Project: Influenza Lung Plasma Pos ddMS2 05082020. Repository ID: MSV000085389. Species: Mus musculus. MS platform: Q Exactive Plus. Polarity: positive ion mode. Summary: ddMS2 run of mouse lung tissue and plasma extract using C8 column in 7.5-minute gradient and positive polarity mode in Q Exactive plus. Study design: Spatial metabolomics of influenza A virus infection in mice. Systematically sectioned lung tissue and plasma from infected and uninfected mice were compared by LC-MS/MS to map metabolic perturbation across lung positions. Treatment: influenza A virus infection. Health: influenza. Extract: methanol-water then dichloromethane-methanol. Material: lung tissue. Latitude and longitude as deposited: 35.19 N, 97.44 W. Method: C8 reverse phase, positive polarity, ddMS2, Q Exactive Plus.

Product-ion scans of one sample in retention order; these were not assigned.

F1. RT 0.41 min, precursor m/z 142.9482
{"mz_values": [124.938, 142.949, 69.035, 97.066], "intensity_values": [100, 81, 12, 8]}

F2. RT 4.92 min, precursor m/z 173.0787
{"mz_values": [173.080, 132.056, 70.061, 91.030, 146.072, 105.045, 70.065, 100.113, 131.086, 133.064, 155.064, 134.125, 159.810, 75.985], "intensity_values": [100, 14, 11, 10, 10, 9, 9, 9, 8, 5, 5, 5, 4, 4]}

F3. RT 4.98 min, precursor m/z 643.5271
{"mz_values": [69.421, 96.530, 607.925, 588.594, 134.185, 199.532, 114.293, 53.823, 59.733, 148.467, 185.588, 56.492, 123.307, 57.560, 95.826, 75.790], "intensity_values": [100, 44, 18, 15, 15, 15, 14, 14, 13, 13, 12, 12, 12, 11, 11, 11]}

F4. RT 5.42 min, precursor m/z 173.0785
{"mz_values": [173.080, 132.056, 146.071, 91.030, 86.097, 133.063, 105.045, 61.001], "intensity_values": [100, 10, 10, 7, 6, 4, 4, 4]}

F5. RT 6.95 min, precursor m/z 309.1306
{"mz_values": [309.131, 257.877, 71.077, 113.964, 59.931, 72.938, 141.959, 159.970, 208.884, 221.118, 87.044, 285.872, 73.954, 69.071, 201.888, 66.030], "intensity_values": [100, 12, 11, 10, 9, 9, 9, 9, 8, 8, 6, 6, 5, 5, 5, 5]}
